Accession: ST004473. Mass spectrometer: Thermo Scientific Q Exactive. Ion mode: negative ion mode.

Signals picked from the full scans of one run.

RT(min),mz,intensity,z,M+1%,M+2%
9.60,317.102,1.3e5,-,-,-
9.60,323.157,1.0e5,-,-,-
9.60,359.150,9.8e4,-,-,-
9.60,115.921,8.8e4,-,-,-
9.60,297.244,8.0e4,-,-,-
9.60,250.112,6.2e4,-,-,-
9.60,192.105,5.8e4,-,-,-
9.60,319.097,5.7e4,-,-,-
9.60,307.047,5.2e4,-,-,-
9.60,165.041,5.0e4,-,-,-
9.60,358.047,5.0e4,-,-,-
9.60,198.075,4.9e4,-,-,-
9.60,248.057,4.8e4,-,-,-
9.60,190.109,4.2e4,-,-,-
9.60,211.992,4.1e4,-,-,-
9.62,252.083,2.4e5,-,-,-
9.62,272.099,2.1e5,-,-,-
9.62,121.014,9.8e4,-,-,-
9.62,190.043,9.2e4,-,-,-
9.62,318.055,7.1e4,-,-,-
9.62,111.009,4.6e4,-,-,-
9.64,377.123,3.3e5,-,-,-
9.64,188.046,2.6e5,-,-,-
9.64,268.122,1.9e5,-,-,-
9.64,293.176,1.5e5,1,16,-
9.64,246.028,1.4e5,-,-,-
9.64,204.055,1.3e5,-,-,-
9.64,138.988,1.2e5,-,-,-
9.64,120.020,8.8e4,-,-,-
9.64,265.148,8.3e4,-,-,-
9.64,343.173,7.9e4,-,-,-
9.64,114.936,7.9e4,-,-,-
9.64,365.167,7.8e4,-,-,-
9.64,299.138,7.8e4,-,-,-
9.64,176.984,7.7e4,-,-,-
9.64,448.196,7.5e4,-,-,-
9.64,134.973,5.3e4,-,-,-
9.64,126.056,4.8e4,-,-,-
9.64,128.946,4.5e4,-,-,-
9.64,190.051,4.4e4,-,-,-
9.64,227.075,4.2e4,-,-,-
9.67,288.077,3.6e5,1,17,-
9.67,214.070,2.6e5,-,-,-
9.67,131.042,2.4e5,-,-,-
9.67,246.066,1.8e5,-,-,-
9.67,379.119,1.6e5,-,-,-
9.67,228.065,1.5e5,-,-,-
9.67,317.140,8.3e4,-,-,-
9.67,126.020,6.5e4,-,-,-
9.67,328.069,6.2e4,-,-,-
9.67,174.056,6.1e4,-,-,-
9.67,248.024,4.6e4,-,-,-
9.67,429.121,4.2e4,-,-,-
9.69,103.040,2.4e5,-,-,-
9.69,143.991,1.3e5,-,-,-
9.69,130.111,1.2e5,-,-,-
9.69,130.063,9.2e4,-,-,-
9.69,130.115,8.5e4,-,-,-
9.69,128.072,8.4e4,-,-,-
9.69,147.946,5.5e4,-,-,-
9.69,136.040,4.8e4,-,-,-
9.71,130.066,2.2e5,-,-,-
9.71,294.094,1.0e5,-,-,-
9.71,151.061,6.7e4,-,-,-
9.71,145.971,3.9e4,-,-,-
9.74,140.964,1.6e5,-,-,-
9.74,286.974,9.4e4,-,-,-
9.74,136.863,8.2e4,-,-,-
9.74,158.939,7.5e4,-,-,-
9.74,142.051,5.2e4,-,-,-
9.74,155.071,4.8e4,-,-,-
9.74,121.944,4.8e4,-,-,-
9.76,130.070,2.8e5,-,-,-
9.76,141.071,1.4e5,-,-,-
9.76,95.025,8.0e4,-,-,-
9.76,130.107,6.0e4,-,-,-
9.76,370.080,4.3e4,-,-,-
9.76,100.004,4.1e4,-,-,-
9.76,267.233,3.8e4,-,-,-
9.78,130.109,1.4e5,-,-,-
9.78,143.021,1.4e5,-,-,-
9.78,131.138,1.3e5,-,-,-
9.78,180.926,9.9e4,-,-,-
9.78,130.067,8.4e4,-,-,-
9.78,328.985,5.2e4,-,-,-
9.78,160.935,4.7e4,-,-,-
9.78,263.013,4.3e4,-,-,-
9.78,102.056,4.2e4,-,-,-
9.78,352.946,3.9e4,-,-,-
9.78,286.917,3.8e4,-,-,-
9.78,89.051,3.8e4,-,-,-
9.78,74.962,3.6e4,-,-,-
9.81,92.928,2.2e5,-,-,-
9.81,236.971,1.1e5,-,-,-
9.81,94.925,1.1e5,-,-,-
9.81,118.970,6.2e4,-,-,-
9.81,215.129,5.4e4,-,-,-
9.81,146.046,4.4e4,-,-,-
9.81,175.984,4.4e4,-,-,-
9.81,286.891,3.9e4,-,-,-
9.83,133.050,1.4e5,-,-,-
9.83,131.042,1.4e5,-,-,-
9.83,213.015,5.2e4,-,-,-
9.85,301.121,9.1e4,-,-,-
9.88,127.040,6.4e4,-,-,-
9.90,88.040,1.4e5,-,-,-
9.90,131.071,7.8e4,-,-,-
9.93,233.021,2.6e5,-,-,-
9.93,147.986,2.3e5,-,-,-
9.93,140.963,1.8e5,-,-,-
9.93,100.040,1.2e5,-,-,-
9.93,294.001,7.3e4,-,-,-
9.93,244.032,4.7e4,-,-,-
9.93,88.998,3.7e4,-,-,-
9.95,105.989,4.0e5,-,-,-
9.95,149.043,1.5e5,-,-,-
9.95,270.040,7.7e4,-,-,-
9.95,222.012,6.1e4,-,-,-
9.95,359.973,4.2e4,-,-,-
9.95,312.050,3.8e4,-,-,-
9.97,324.006,1.1e5,-,-,-
9.97,232.026,7.7e4,-,-,-
10.00,319.077,1.7e5,-,-,-
10.00,188.036,1.5e5,-,-,-
10.00,144.030,1.4e5,-,-,-
10.00,246.981,1.3e5,-,-,-
10.00,101.981,6.0e4,-,-,-
10.00,244.906,3.7e4,-,-,-
10.02,112.986,2.7e5,-,-,-
10.02,148.102,1.7e5,-,-,-
10.02,223.020,1.6e5,-,-,-
10.02,299.006,7.3e4,-,-,-
10.02,215.010,6.8e4,-,-,-
10.02,149.041,6.8e4,-,-,-
10.02,306.033,6.5e4,-,-,-
10.02,290.056,6.4e4,-,-,-
10.02,176.984,5.8e4,-,-,-
10.02,326.001,5.0e4,-,-,-
10.02,264.023,4.5e4,-,-,-
10.02,283.029,4.3e4,-,-,-
10.04,147.987,1.7e5,-,-,-
10.04,141.071,1.5e5,-,-,-
10.04,115.004,1.4e5,-,-,-
10.04,206.002,1.4e5,-,-,-
10.04,140.964,1.4e5,-,-,-
10.04,92.928,1.3e5,-,-,-
10.04,94.925,1.0e5,-,-,-
10.04,208.000,5.0e4,-,-,-
10.07,123.989,1.1e5,-,-,-
10.07,126.020,7.0e4,-,-,-
10.07,179.035,3.7e4,-,-,-
10.09,234.976,3.0e5,-,-,-
10.09,228.932,1.6e5,-,-,-
10.09,256.996,6.7e4,-,-,-
10.12,129.056,3.6e5,-,-,-
10.12,218.006,1.8e5,-,-,-
10.12,202.026,1.6e5,1,18,-
10.12,235.974,7.6e4,-,-,-
10.12,220.996,6.1e4,-,-,-
10.12,294.904,5.1e4,-,-,-
10.12,222.915,4.9e4,-,-,-
10.14,114.020,6.0e4,-,-,-
10.16,130.135,4.0e5,-,-,-
10.19,129.020,1.1e5,-,-,-
10.19,199.098,1.1e5,-,-,-
10.19,132.030,9.6e4,-,-,-
10.19,144.976,9.3e4,-,-,-
10.19,204.913,6.0e4,-,-,-
10.21,174.105,3.6e5,-,-,-
10.21,221.951,3.1e5,-,-,-
10.21,90.971,2.9e5,-,-,-
10.21,132.982,2.7e5,-,-,-
10.21,254.171,2.2e5,-,-,-
10.21,297.157,1.7e5,-,-,-
10.21,134.061,1.3e5,-,-,-
10.21,201.113,1.1e5,-,-,-
10.21,380.164,9.2e4,-,-,-
10.21,261.944,8.3e4,-,-,-
10.21,159.015,6.9e4,-,-,-
10.21,361.157,6.5e4,-,-,-
10.21,156.121,6.0e4,-,-,-
10.21,320.143,5.4e4,-,-,-
10.21,327.916,4.1e4,-,-,-
10.21,206.950,3.8e4,-,-,-
10.21,176.093,3.7e4,-,-,-
10.24,106.041,3.5e5,-,-,-
10.24,237.092,1.6e5,-,-,-
10.24,105.019,1.4e5,-,-,-
10.24,94.030,9.3e4,-,-,-
10.24,96.960,6.2e4,-,-,-
10.24,182.010,4.8e4,-,-,-
10.24,133.014,4.6e4,-,-,-
10.24,112.937,4.4e4,-,-,-
10.24,152.072,4.3e4,-,-,-
10.24,281.039,4.3e4,-,-,-
10.24,122.994,3.8e4,-,-,-
10.26,130.134,3.0e5,-,-,-
10.26,171.066,2.2e5,-,-,-
10.26,116.035,1.5e5,-,-,-
10.26,221.067,1.4e5,-,-,-
